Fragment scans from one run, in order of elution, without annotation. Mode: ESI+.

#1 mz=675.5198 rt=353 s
strong (>30%): 184.073 445.367
medium (5-30%): 289.292 307.298 383.330 385.344 417.370 427.357 428.379 640.497
weak (<5%): 203.127

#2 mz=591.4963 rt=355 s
strong (>30%): 383.329
medium (5-30%): 313.282 591.500
weak (<5%): 159.117

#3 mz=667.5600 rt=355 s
strong (>30%): 383.330 617.510
medium (5-30%): 59.064 161.143 243.209 261.219 313.268 335.254 339.287 339.312 369.358 573.479 573.498 591.495 599.504 652.546
weak (<5%): 121.104 133.103 652.506 667.553

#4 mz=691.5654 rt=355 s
strong (>30%): 339.291 383.330 617.513 691.564
medium (5-30%): 184.074 243.210 261.219 313.273 335.257 337.269 573.483 589.505 591.466 591.495 599.502 652.531 667.517 667.560
weak (<5%): 573.501 573.525 599.491 652.559

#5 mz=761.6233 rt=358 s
strong (>30%): 703.571 725.553
medium (5-30%): 184.072 542.488 666.478

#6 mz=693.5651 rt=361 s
strong (>30%): 617.510
medium (5-30%): 599.500 693.570
weak (<5%): 59.062 339.288

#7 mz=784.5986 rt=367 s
strong (>30%): 184.073 756.552 766.535 776.576
medium (5-30%): 185.076 186.077
weak (<5%): 369.352 707.464

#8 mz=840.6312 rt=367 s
strong (>30%): 782.565 804.548
medium (5-30%): 184.072 621.484 745.474 784.572 785.575 822.630 840.633

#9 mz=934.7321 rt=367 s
strong (>30%): 782.566 804.547 822.632 840.630 881.683 934.727
medium (5-30%): 184.072 587.464 621.484 625.446 745.473 784.574 785.569 863.673 899.685
weak (<5%): 781.592 799.610

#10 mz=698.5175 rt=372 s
strong (>30%): 681.470
medium (5-30%): 119.085 367.335
weak (<5%): 547.396

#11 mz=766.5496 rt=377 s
strong (>30%): 579.531 744.550 764.547 766.552
medium (5-30%): 184.072 369.349 580.535 581.538 623.502 706.534
weak (<5%): 713.571 749.549

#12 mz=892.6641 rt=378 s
strong (>30%): 579.532 744.550 764.547 766.554
medium (5-30%): 184.073 369.351 580.538 581.537 623.500 625.508 706.538 713.570 874.660
weak (<5%): 475.341 732.549

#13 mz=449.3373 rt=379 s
strong (>30%): 59.062 149.023
medium (5-30%): 167.034 209.077 391.282 436.337
weak (<5%): 279.164

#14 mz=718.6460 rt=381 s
strong (>30%): 184.073
medium (5-30%): 185.076
weak (<5%): 700.581

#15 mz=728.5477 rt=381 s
strong (>30%): 184.073 718.590 720.585
medium (5-30%): 185.076 186.078

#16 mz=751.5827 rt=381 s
strong (>30%): 680.494 718.588 720.576 739.566
medium (5-30%): 184.073 556.503 579.532 728.560 751.579

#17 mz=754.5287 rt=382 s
strong (>30%): 579.533 718.591 720.574 739.569 754.533
medium (5-30%): 184.073 367.336 369.351 556.505 680.493 695.459 728.568 732.553 733.561 751.573
weak (<5%): 728.516

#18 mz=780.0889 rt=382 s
strong (>30%): 184.073 758.568
medium (5-30%): 721.472
weak (<5%): 597.482

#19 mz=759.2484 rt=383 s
strong (>30%): 184.073
medium (5-30%): 125.000 184.960 185.075 757.139

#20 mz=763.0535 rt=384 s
strong (>30%): 184.073 759.570
medium (5-30%): 185.076
weak (<5%): 125.000

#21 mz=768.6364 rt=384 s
strong (>30%): 579.532
medium (5-30%): 751.544 759.569 760.573 762.578
weak (<5%): 184.073

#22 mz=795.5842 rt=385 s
strong (>30%): 579.533 782.568
medium (5-30%): 184.073 778.556 795.580

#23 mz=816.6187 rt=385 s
strong (>30%): 579.533 758.567
medium (5-30%): 184.072 778.557 782.566 795.581 816.619

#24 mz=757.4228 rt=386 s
strong (>30%): 184.072
medium (5-30%): 185.074

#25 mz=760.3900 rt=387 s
strong (>30%): 184.073 185.076
medium (5-30%): 186.078 758.139

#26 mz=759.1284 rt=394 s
strong (>30%): 184.073
medium (5-30%): 125.000 185.075 757.140
weak (<5%): 184.960

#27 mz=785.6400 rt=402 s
strong (>30%): 184.073
medium (5-30%): 185.076 783.074

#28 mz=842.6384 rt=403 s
strong (>30%): 784.584 785.587
medium (5-30%): 184.073 842.638

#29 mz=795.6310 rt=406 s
strong (>30%): 184.073 772.581
medium (5-30%): 784.581

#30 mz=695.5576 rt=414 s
strong (>30%): 383.331 580.537
medium (5-30%): 384.327 695.558

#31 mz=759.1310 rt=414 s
strong (>30%): 184.073 757.619
medium (5-30%): 185.076 744.585

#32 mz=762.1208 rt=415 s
strong (>30%): 184.073
medium (5-30%): 185.076 186.077 759.569

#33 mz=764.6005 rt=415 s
strong (>30%): 184.073 761.585 762.589 764.595
medium (5-30%): 185.076 186.077
weak (<5%): 579.533

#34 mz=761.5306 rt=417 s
strong (>30%): 184.073 185.076
medium (5-30%): 125.000 184.961 759.150

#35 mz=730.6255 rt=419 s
strong (>30%): 367.335
medium (5-30%): 184.072 365.319 369.350 445.366 695.557
weak (<5%): 370.354

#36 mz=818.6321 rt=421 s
strong (>30%): 760.582 798.598
medium (5-30%): 184.073

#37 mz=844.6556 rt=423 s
strong (>30%): 786.600 810.599
medium (5-30%): 184.073 844.651

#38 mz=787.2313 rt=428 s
strong (>30%): 184.073
medium (5-30%): 125.000 185.075 785.083

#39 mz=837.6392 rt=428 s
strong (>30%): 184.073 787.602
medium (5-30%): 185.076 786.599

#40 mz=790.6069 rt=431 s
strong (>30%): 790.611
medium (5-30%): 184.073 185.076 186.077 367.335 369.351 574.515 712.584
weak (<5%): 187.080 383.330 534.523 659.537 677.552 695.555

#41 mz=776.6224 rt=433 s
strong (>30%): 774.599
medium (5-30%): 184.073

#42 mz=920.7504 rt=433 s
strong (>30%): 767.615 774.597 776.604 867.705 920.750
medium (5-30%): 184.072 529.387 573.486 611.464 629.474 727.585 753.598 785.625 849.692 885.707
weak (<5%): 467.371 902.714

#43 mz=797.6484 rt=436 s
strong (>30%): 797.642
medium (5-30%): 184.073 786.600
weak (<5%): 369.351 625.516 738.599 749.508 787.602

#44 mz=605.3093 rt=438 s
strong (>30%): 534.523 605.314
medium (5-30%): 264.268 271.205 279.114 335.176 519.477 547.471 552.533 579.499 596.521
weak (<5%): 215.141 223.051 282.278 297.124 343.083 516.512 549.249

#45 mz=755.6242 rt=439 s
strong (>30%): 744.588
medium (5-30%): 184.073 369.351 370.354

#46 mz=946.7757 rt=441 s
strong (>30%): 812.615 893.719 946.766
medium (5-30%): 184.074 529.387 599.502 611.465 629.472 753.599 771.610 779.616 793.631 811.641 875.710 911.723
weak (<5%): 493.386 617.505

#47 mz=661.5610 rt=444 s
strong (>30%): 383.331 593.501 661.552
medium (5-30%): 369.352 593.527
weak (<5%): 161.129

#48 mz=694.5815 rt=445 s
strong (>30%): 326.232 383.331 579.533 661.553 694.575
medium (5-30%): 293.209 369.350 384.333 593.500 676.562 679.566
weak (<5%): 154.121 367.332 370.354 679.454

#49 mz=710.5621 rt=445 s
strong (>30%): 369.350 383.329 694.572 710.569
medium (5-30%): 307.189 325.201 326.231 579.531 593.502 661.551 676.562 679.563 693.545
weak (<5%): 675.526

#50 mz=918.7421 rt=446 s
strong (>30%): 184.073 785.649 918.733
medium (5-30%): 589.478 627.459 865.687 883.694
weak (<5%): 785.581 801.620

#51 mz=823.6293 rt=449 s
strong (>30%): 184.073 811.665 823.638

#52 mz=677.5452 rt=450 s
strong (>30%): 367.335 369.350
medium (5-30%): 161.133 183.102 383.331 551.443 568.469 677.548
weak (<5%): 147.117

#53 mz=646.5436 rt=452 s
strong (>30%): 211.132 369.351
medium (5-30%): 135.116 147.115 193.122 287.273 579.464 646.540
weak (<5%): 161.131

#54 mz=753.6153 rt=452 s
strong (>30%): 369.349
medium (5-30%): 59.062 211.132 370.354 611.502 646.536
weak (<5%): 161.131 193.121 551.445

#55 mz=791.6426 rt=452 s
strong (>30%): 184.073 369.350 753.606
medium (5-30%): 185.076 186.077 370.353 611.501 646.538

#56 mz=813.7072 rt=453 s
strong (>30%): 184.073 796.617
medium (5-30%): 185.076 791.621

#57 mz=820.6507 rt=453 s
strong (>30%): 813.634
medium (5-30%): 184.073 762.598

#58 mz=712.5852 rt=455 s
strong (>30%): 369.351 383.330 607.387 663.451 712.584
medium (5-30%): 291.194 293.210 309.205 367.334 439.199 495.264 549.485 551.325 661.552 677.547 680.476 695.560
weak (<5%): 370.353 385.342

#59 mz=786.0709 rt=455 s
strong (>30%): 184.073
medium (5-30%): 369.351 663.451 712.581 782.568 782.640

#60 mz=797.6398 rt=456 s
strong (>30%): 184.073 788.614

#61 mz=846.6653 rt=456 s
strong (>30%): 788.614 797.625
medium (5-30%): 184.073 846.660

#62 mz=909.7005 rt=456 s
strong (>30%): 788.614 797.623 909.711
medium (5-30%): 184.072 846.654

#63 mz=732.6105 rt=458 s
strong (>30%): 369.350 732.601
medium (5-30%): 184.072 370.353 371.356 383.329 600.496

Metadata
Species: Homo sapiens
This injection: material: plasma
Study: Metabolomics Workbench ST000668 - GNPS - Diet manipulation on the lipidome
